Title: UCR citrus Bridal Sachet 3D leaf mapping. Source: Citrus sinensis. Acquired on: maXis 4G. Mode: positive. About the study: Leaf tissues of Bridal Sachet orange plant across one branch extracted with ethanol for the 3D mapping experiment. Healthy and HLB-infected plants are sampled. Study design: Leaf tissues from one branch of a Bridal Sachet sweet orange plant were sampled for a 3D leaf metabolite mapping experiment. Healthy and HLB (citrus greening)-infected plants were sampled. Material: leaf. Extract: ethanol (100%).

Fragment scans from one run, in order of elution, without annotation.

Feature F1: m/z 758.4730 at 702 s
strong (>30%): 758.4748
medium (5-30%): 685.3757
weak (<5%): 117.0922 133.0891 243.1222 259.1110 271.1477 287.1469 331.1683 391.1941 419.2262 435.2221 754.5282 755.5334

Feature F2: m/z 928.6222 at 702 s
strong (>30%): 928.6187
medium (5-30%): 89.0590 133.0812 142.0580 177.1109 233.1859 234.1937 486.7733 668.3969 669.3873 713.4390 757.4626 759.4781 911.5664

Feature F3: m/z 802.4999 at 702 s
strong (>30%): 802.4991
medium (5-30%): 375.2044 798.5386 798.5877 799.5486
weak (<5%): 155.0642 216.0887 331.1967 392.2027 463.2470 479.2373 523.2670 567.3061 729.3904

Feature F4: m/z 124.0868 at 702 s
strong (>30%): 124.0871
medium (5-30%): 123.0855

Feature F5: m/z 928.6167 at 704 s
strong (>30%): 277.2143 928.6236
medium (5-30%): 147.0792 178.1131 186.8806 229.1096 233.2002 321.2534 357.8877 359.2184 625.3863 757.4749 911.5961 912.5941

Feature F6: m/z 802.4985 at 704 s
strong (>30%): 802.4998
medium (5-30%): 798.5362
weak (<5%): 91.0740 121.0682 133.0910 155.0661 161.0180 199.1031 271.1537 287.1424 375.1958 391.1844 479.2181 567.2969

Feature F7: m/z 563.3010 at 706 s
strong (>30%): 563.3018
medium (5-30%): 405.2080 419.2206 447.2210 535.2930 560.3763 561.3784
weak (<5%): 433.1983 433.2441 434.2515 435.2516 448.2168 461.2303 507.2737

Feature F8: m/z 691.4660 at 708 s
strong (>30%): 133.0846 233.1899 255.1592 277.2187 361.2445 625.4006 691.4684
medium (5-30%): 221.1340 225.0368 253.1549 309.1882 520.6477 595.3501 606.6519

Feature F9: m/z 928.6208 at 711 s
strong (>30%): 87.0436 926.6531 928.6218
medium (5-30%): 175.0926 178.1163 219.1268 233.1924 300.7518 321.2510 368.8301 462.3236 553.8218 757.4637 758.4745

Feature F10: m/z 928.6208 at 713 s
strong (>30%): 928.6268
medium (5-30%): 89.0555 133.0871 165.0905 211.1405 233.1877 234.1896 277.2145 757.4344 757.4750 758.4908 760.4896 861.4824 926.6686

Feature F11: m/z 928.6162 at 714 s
strong (>30%): 928.6201
medium (5-30%): 121.0658 133.0807 152.9599 233.1855 564.6328 680.0930 757.4577 758.4767 872.5779 911.5787 912.5929 925.0267 926.6352

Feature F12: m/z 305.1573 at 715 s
strong (>30%): 305.1541
medium (5-30%): 160.1294 212.2359 303.1432
weak (<5%): 90.9733 192.1172 303.2289

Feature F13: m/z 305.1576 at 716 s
strong (>30%): 305.1579
medium (5-30%): 146.1097 162.9072 176.0212 206.9317 213.2418 231.0820
weak (<5%): 179.0946 262.8481

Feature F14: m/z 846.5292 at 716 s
strong (>30%): 846.5287
medium (5-30%): 243.1189 713.4501 773.4235 842.5729 843.5654
weak (<5%): 277.2152 331.1642 611.3196 757.4664 807.9882 825.5466 843.4752 844.5663

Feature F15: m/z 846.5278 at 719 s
strong (>30%): 846.5240
medium (5-30%): 199.0845 301.1490 523.2671 595.3363 611.3301 713.4536 842.5715 843.5538 844.5671
weak (<5%): 89.0578 213.1091 225.0038 435.2189

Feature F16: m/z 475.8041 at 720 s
strong (>30%): 87.0521 89.0598 121.0637 133.0846 136.0650 188.1080 276.1693 408.7542 409.2647 411.7303 459.2780 464.8210 475.8080
medium (5-30%): 235.0254

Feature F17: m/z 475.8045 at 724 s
strong (>30%): 89.0578 127.0428 133.0844 144.0818 177.1072 233.1849 277.2161 295.6873 348.7346 459.2856 467.2997 467.7892 473.3263 475.8026

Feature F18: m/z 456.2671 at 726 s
strong (>30%): 456.2678
medium (5-30%): 87.0454 89.0545 121.0656 188.1011 232.1334 254.1554 277.2157 282.1783 326.2166 389.2140 407.2216 445.2689 453.8020

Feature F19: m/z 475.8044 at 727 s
strong (>30%): 89.0583 121.0601 133.0863 144.0731 151.1045 166.0926 188.1069 233.1942 275.1331 277.2136 349.1760 459.2758 465.3237 467.2734

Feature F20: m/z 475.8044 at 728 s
strong (>30%): 89.0598 121.0658 133.0865 459.2804 464.8162
medium (5-30%): 144.0786 188.1004 199.1268 221.1347 265.1656 408.7568 451.2272 467.3001 467.7982

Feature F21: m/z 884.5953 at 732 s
strong (>30%): 713.4421 884.5888
medium (5-30%): 89.0569 121.0650 133.0827 233.1887 277.2149 714.4323 867.5722 868.5751
weak (<5%): 202.0952 275.1951 674.4664 715.4591

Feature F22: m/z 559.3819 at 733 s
strong (>30%): 89.0606 133.0866 277.2114 447.2541 559.3889
medium (5-30%): 80.9472 121.0539 165.0883 165.1006 177.1087 195.1169 233.1858 447.2870 449.2610

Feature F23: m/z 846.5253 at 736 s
strong (>30%): 846.5259
medium (5-30%): 713.4500 842.5732 843.5854
weak (<5%): 89.0598 171.0598 216.0910 227.0612 278.2221 347.1706 391.1996 435.2136 611.3273 842.5199

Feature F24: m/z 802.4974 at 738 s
strong (>30%): 802.4988
medium (5-30%): 798.5469 799.5461
weak (<5%): 89.0578 133.0859 165.0853 199.1005 243.1189 287.1440 331.1716 463.2445 480.2422 729.3981 800.5543

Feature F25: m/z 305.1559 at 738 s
strong (>30%): 305.1578
medium (5-30%): 206.0688 303.1571
weak (<5%): 80.9493 147.0533 155.0278 207.0175 234.9740 235.9742 263.1544 280.8440

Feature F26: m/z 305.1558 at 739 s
strong (>30%): 305.1573
medium (5-30%): 303.1462
weak (<5%): 80.9427 161.1221 222.1865 249.1334 271.0457

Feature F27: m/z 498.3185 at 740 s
strong (>30%): 495.3210
medium (5-30%): 177.1140 233.1926 407.1951 433.2426 495.2455 495.8412 496.3261
weak (<5%): 89.0649 133.0904 277.2171 284.8160 348.7253 496.3927

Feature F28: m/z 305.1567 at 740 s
strong (>30%): 305.1567
medium (5-30%): 91.0511 162.9024 258.8257 276.0721 303.1246

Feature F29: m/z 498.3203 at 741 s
strong (>30%): 495.3211
medium (5-30%): 89.0588 133.0856 166.0913 199.1237 282.1775 321.2363 433.2383 487.3226 487.8244 489.3042 489.8028 495.2652 496.3238

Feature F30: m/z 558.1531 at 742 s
strong (>30%): 133.0864 558.1583
medium (5-30%): 89.0583 121.0643 165.0896 233.1864 277.2184 300.0651 321.2444 373.1018 447.2635 448.2528 552.8810 555.3291

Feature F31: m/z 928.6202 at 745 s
strong (>30%): 757.4739 928.6229
medium (5-30%): 89.0590 133.0855 233.1914 259.2042 277.2123 758.4774 911.5984
weak (<5%): 122.0649 178.1143 683.3621 771.4495 801.4464

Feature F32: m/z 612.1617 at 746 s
strong (>30%): 223.0633 225.0410 226.0411 297.0791 299.0620 301.0578 355.0706 357.0609 609.3502 610.3639
medium (5-30%): 224.0659 300.0585 371.0988 373.0955

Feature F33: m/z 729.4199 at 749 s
strong (>30%): 727.4302 729.4205
medium (5-30%): 86.0984 89.0616 135.1189 144.9671 199.0933 311.1561 497.8144 566.8344 585.4060 616.6554 722.5777 727.4927

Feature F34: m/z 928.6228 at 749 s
strong (>30%): 757.4762 928.6225
medium (5-30%): 89.0614 121.0604 131.0704 133.0875 135.1163 221.1398 233.1892 277.2177 397.2415 669.4141 758.4747 759.4529

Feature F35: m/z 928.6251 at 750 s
strong (>30%): 757.4738 928.6223
medium (5-30%): 89.0625 133.0814 147.0844 162.9633 231.1320 233.1880 277.2131 625.3865 713.4395 715.4324 758.4786 911.5930

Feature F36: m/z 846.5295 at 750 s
strong (>30%): 846.5320
medium (5-30%): 419.2252 507.2755 713.4478 773.4252 842.5776 843.5788
weak (<5%): 89.0564 147.0834 246.1119 514.2922 670.4290 807.9903 844.5791

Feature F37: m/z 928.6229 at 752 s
strong (>30%): 757.4671 928.6205
medium (5-30%): 89.0639 133.0879 147.0795 149.0956 233.1872 277.2253 331.1814 358.9411 758.4747 911.6066 912.6092 926.5869

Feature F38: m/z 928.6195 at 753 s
strong (>30%): 757.4698 928.6212
medium (5-30%): 89.0577 133.0900 163.1146 233.1899 277.2232 713.4457 758.4696 759.4742 924.0047
weak (<5%): 160.0369 243.1147 358.7925

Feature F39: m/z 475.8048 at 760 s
strong (>30%): 89.0602 121.0644 133.0838 177.1097 221.1411 277.2153 411.2324 459.2807 464.8138 475.8060
medium (5-30%): 165.0892 411.7239 467.2988 473.3288

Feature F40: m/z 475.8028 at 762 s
strong (>30%): 121.0626 133.0863 175.1001 188.0935 260.1771 277.2127 408.7499 411.2290 411.7328 459.2713 465.3160 467.2927 467.7875 475.8004

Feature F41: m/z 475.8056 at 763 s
strong (>30%): 89.0583 121.0676 133.0872 166.0904 210.1149 233.1919 254.1413 408.7527 411.2275 411.7396 451.2421 459.2817 464.8163 467.7874

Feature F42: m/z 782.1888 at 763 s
strong (>30%): 357.0710 371.0989 782.1890
medium (5-30%): 223.0623 225.0386 227.0422 299.0616 301.0631 355.0660 372.1013 373.1068 447.1239 713.4391 780.5143

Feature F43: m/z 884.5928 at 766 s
strong (>30%): 713.4427 884.5925
medium (5-30%): 89.0632 121.0635 133.0833 177.1137 233.1879 277.2167 713.3844 714.4461 715.4532 757.4580 867.5771
weak (<5%): 159.1169

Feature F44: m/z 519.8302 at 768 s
strong (>30%): 89.0578 166.0913 190.9019 232.1301 276.1573 293.2050 350.3570 403.2483 455.7523 503.3142 508.8361 509.3548 511.3108 517.3525

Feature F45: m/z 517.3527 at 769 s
strong (>30%): 89.0556 91.0556 121.0581 133.0860 165.0901 177.1094 221.1360 233.1891 277.2144 278.2159 403.2320 508.8419 511.3072 515.3522

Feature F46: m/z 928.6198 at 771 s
strong (>30%): 757.4673 928.6174
medium (5-30%): 133.0825 147.0799 149.0956 233.1913 277.2159 278.2162 325.2050 331.1767 625.3762 669.4180 712.4769 758.4772

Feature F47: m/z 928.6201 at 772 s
strong (>30%): 757.4702 928.6243
medium (5-30%): 89.0592 121.0643 133.0861 233.1313 233.1857 277.2154 625.3868 667.4009 757.4066 758.4748 759.4747 911.5906

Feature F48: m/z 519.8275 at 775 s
strong (>30%): 89.0609 133.0869 177.1095 186.1322 190.8996 221.1393 234.1843 277.1968 503.3067 508.8480 509.3158 517.3492 517.3701 517.8458

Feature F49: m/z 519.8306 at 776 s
strong (>30%): 89.0592 133.0863 190.9014 195.1214 210.1116 277.2242 452.7700 503.3045 508.8432 509.3410 512.3356 517.3482
medium (5-30%): 323.7226 430.7625

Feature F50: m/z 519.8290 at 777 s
strong (>30%): 89.0608 133.0888 190.9004 503.3135 511.3280 511.8136 517.3502
medium (5-30%): 90.9788 119.0516 201.0880 249.1483 290.8282 345.7415 519.8297

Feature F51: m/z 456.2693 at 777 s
strong (>30%): 133.0838 456.2668
medium (5-30%): 150.9466 165.0922 166.0853 177.1151 248.1292 253.7399 260.1641 292.1549 389.7091 391.1813 435.2059 451.2258

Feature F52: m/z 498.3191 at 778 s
strong (>30%): 495.3179
medium (5-30%): 89.0596 133.0838 494.3163 496.3156
weak (<5%): 87.0466 210.1221 233.1884 235.1342 243.1431 431.7633 486.8236 489.3002 493.3116

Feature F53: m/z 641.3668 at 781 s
strong (>30%): 641.3713
medium (5-30%): 639.3734
weak (<5%): 193.0162 202.0399 244.1841 254.1398 277.0755 283.2398 285.0141 368.0908 500.8101 581.3835 638.9917 639.4481

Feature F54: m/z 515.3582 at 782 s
strong (>30%): 89.0566 133.0842 165.0930 166.0898 177.1119 277.2127 360.2098 403.2328 505.3018 506.2939 508.8380 509.3344 511.3284 515.3656

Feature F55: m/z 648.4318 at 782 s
strong (>30%): 133.0860 648.4319
medium (5-30%): 122.0667 155.0650 175.0938 175.9594 233.1897 277.2176 281.1594 481.2574 491.2887 563.8776 582.3675 603.4189

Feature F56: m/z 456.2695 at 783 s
strong (>30%): 456.2705
medium (5-30%): 133.0888 165.0879 242.8441 254.1404 304.7027 329.1972 389.2148 392.2510 445.2864 451.2188
weak (<5%): 101.0594 199.0940 248.1232

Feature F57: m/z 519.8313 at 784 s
strong (>30%): 89.0583 133.0836 175.0966 177.1079 190.8998 254.1424 277.2141 315.1801 321.2387 326.7150 455.2572 503.3146 509.8463 517.3490

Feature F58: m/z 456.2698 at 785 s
strong (>30%): 456.2681
medium (5-30%): 98.0670 161.1270 232.0882 287.0023 298.1785 303.1361 304.1935 305.1564 363.1716 389.7067 445.2755 451.2202 453.7961

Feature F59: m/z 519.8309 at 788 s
strong (>30%): 89.0599 133.0876 165.0869 177.1164 178.1149 190.9004 277.2172 308.8422 503.3138 508.8382 509.8373 511.3131 511.8224 517.3548

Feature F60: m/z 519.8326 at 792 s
strong (>30%): 89.0587 121.0657 133.0808 147.0801 177.1122 199.1313 233.1919 248.1286 453.2778 453.7836 503.3062 511.8145 517.3825 517.8492

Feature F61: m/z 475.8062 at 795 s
strong (>30%): 89.0611 133.0893 144.0766 175.1025 199.1266 411.2323 459.2880 467.2902 467.7939
medium (5-30%): 211.1324 348.2329 408.7491 460.8019 465.3275

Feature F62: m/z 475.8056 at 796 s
strong (>30%): 89.0606 121.0646 133.0860 165.0901 177.1134 233.1862 261.1375 276.1574 459.2795 460.2848 464.8189 467.2978 467.8014 475.8076

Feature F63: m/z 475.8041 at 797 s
strong (>30%): 89.0579 133.0844 165.0878 188.1024 457.3150 459.2808 465.3192 467.2994 475.8078
medium (5-30%): 163.1107 166.0881 177.1106 411.2370 464.8188

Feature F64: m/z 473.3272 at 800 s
strong (>30%): 121.0645 133.0855 210.1163 233.1942 277.2186 359.2073 459.2763 471.3296
medium (5-30%): 89.0594 209.1201 278.2184 400.2328 411.2281 464.8179

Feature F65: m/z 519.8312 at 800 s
strong (>30%): 89.0597 133.0845 147.0818 233.1960 253.1428 277.2199 304.1999 455.2528 503.2974 508.8370 509.3393 511.3181 517.3517 519.8286

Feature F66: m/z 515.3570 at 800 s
strong (>30%): 89.0607 91.0585 121.0621 133.0868 165.0936 176.9622 177.1273 221.1350 277.2152 403.2296 452.7795 471.3438 508.8385 509.3496

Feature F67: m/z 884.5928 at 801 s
strong (>30%): 713.4451 714.4482 884.5904
medium (5-30%): 89.0612 133.0875 233.1860 277.2197 278.2208 311.2979 397.2629 581.3394 715.4365 867.5659 868.5696

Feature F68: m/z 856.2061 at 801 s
strong (>30%): 167.0539 225.0409 285.0071 300.0658 301.0606 355.0725 356.0706 357.0646 371.0988 372.1036 373.1037 431.0862 447.1091 856.2018

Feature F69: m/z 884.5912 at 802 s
strong (>30%): 713.4449 884.5917
medium (5-30%): 89.0618 133.0853 135.0776 233.1864 277.2130 581.3588 714.4388 715.4420 757.4610 758.4705 867.5676 868.5706

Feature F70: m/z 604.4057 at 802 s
strong (>30%): 133.0851 233.1879 277.2109 604.4062
medium (5-30%): 121.0637 165.0907 166.1055 175.0899 277.1711 277.2419 291.1699 342.1905 537.3440 538.3477

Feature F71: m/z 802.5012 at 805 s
strong (>30%): 802.5023
medium (5-30%): 798.5473
weak (<5%): 133.0868 233.1792 271.1501 287.1443 375.1988 391.1980 435.2143 463.2495 551.3130 669.4231 689.3632 730.4065

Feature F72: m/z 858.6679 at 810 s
strong (>30%): 283.2643 858.6679
medium (5-30%): 165.0885 233.1904 277.2154 284.2661 625.3920
weak (<5%): 89.0617 121.0667 147.0791 285.2710 669.4235 714.4607 755.4608

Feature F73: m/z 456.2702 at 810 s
strong (>30%): 456.2679
medium (5-30%): 113.1329 190.8900 232.1373 314.1740 329.1673 389.2143 451.2232
weak (<5%): 133.0918 226.1198 304.1921 445.8167 454.2332 454.3149

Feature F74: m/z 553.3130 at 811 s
strong (>30%): 551.3251 553.3181
medium (5-30%): 162.9959 456.7638 493.3173 494.3131 522.2953 550.6183
weak (<5%): 216.9250 336.1866 355.1966 478.4804 522.8026 551.7870

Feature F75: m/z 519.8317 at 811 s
strong (>30%): 89.0592 133.0906 144.0813 177.1139 188.1019 190.9051 221.1390 277.2180 348.2125 452.7793 503.3109 508.8512 517.3608 519.8297

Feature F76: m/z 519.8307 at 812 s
strong (>30%): 89.0586 121.0653 133.0818 134.0907 177.1131 190.8957 221.1367 232.1304 233.1921 370.7470 456.2755 503.3062 517.3569 519.8384

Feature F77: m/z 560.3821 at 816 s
strong (>30%): 89.0614 277.2182 493.3222 560.3859
medium (5-30%): 121.0649 133.0884 165.0890 226.9539 315.1813 447.2607 451.2348 456.2692 500.2782 552.8729

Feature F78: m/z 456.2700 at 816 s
strong (>30%): 456.2679
medium (5-30%): 113.1355 144.0782 171.0592 348.2445 389.7161 398.2052 445.2772 451.2231 453.2261
weak (<5%): 121.0621 166.0878 284.8162 415.2579

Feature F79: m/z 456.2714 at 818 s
strong (>30%): 456.2702
medium (5-30%): 89.0593 129.9879 131.0701 175.0959 232.1337 274.1741 283.1605 370.7328 389.2118 389.7207 445.2677 451.2399 454.2224

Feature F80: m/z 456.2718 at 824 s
strong (>30%): 456.2696
medium (5-30%): 89.0649 239.1162 277.2077 291.1051 329.1593 361.2487 389.2186 451.2109
weak (<5%): 188.1007 233.1830 288.9506 328.1017 445.7742

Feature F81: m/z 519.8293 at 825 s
strong (>30%): 89.0602 133.0843 165.0936 233.1872 503.3017 508.8386 509.3506 511.3191 511.8271 517.3760 519.8260
medium (5-30%): 190.9016 326.7115 452.7669

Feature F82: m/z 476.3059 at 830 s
strong (>30%): 113.1307 133.0899 144.0767 177.1129 245.1968 254.1433 265.1651 411.7300 459.2726 460.2858 460.3627 467.2800 467.7900 476.3107

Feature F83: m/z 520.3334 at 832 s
strong (>30%): 89.0604 177.1134 188.1066 233.1818 277.2147 455.2526 503.3120 504.3038 508.8442 517.8431 520.3375
medium (5-30%): 248.1289 298.6766 305.2071

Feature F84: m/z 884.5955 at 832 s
strong (>30%): 713.4484 884.5903
medium (5-30%): 117.0685 133.0851 211.1308 233.1891 277.2184 714.4512 757.4780 867.5709 868.5843
weak (<5%): 89.0622 463.2640 868.5529

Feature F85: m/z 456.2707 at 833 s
strong (>30%): 456.2709
medium (5-30%): 122.0727 133.0814 147.0790 166.0866 171.0622 188.1060 248.1341 363.1560 405.2750 407.2091 445.2760 445.7762 454.2406

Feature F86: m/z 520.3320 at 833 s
strong (>30%): 89.0569 121.0597 133.0839 190.8989 326.7016 453.2826 503.3044 509.3412 512.3267 517.3881 520.3369
medium (5-30%): 131.0677 253.1420 455.2527

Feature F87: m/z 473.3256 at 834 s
strong (>30%): 89.0578 133.0865 135.0773 166.0885 177.1123 233.1913 276.1444 326.2093 411.2234 411.7301 459.2860 464.8131 467.2926 471.3238

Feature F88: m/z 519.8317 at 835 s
strong (>30%): 89.0621 133.0828 165.0874 177.1108 277.2152 452.7627 503.3087 508.8361 509.3437 511.8180 517.3520
medium (5-30%): 226.9472 453.2703 455.7604

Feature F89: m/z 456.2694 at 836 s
strong (>30%): 456.2691
medium (5-30%): 89.0588 165.0944 166.0896 167.1070 184.9510 199.0915 243.1004 275.9172 276.1629 301.1547 341.9491 445.2886 453.2349

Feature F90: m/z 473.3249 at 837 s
strong (>30%): 89.0604 121.0643 133.0845 165.0890 177.1102 277.2188 411.2306 411.7333 471.3331 473.3314
medium (5-30%): 87.0456 210.1110 233.1848 459.2842

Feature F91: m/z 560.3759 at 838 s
strong (>30%): 277.2125 560.3788
medium (5-30%): 121.0623 133.0844 165.0934 177.1232 226.0850 226.9462 282.2793 404.2440 493.3074 496.2566 552.9330 557.2812
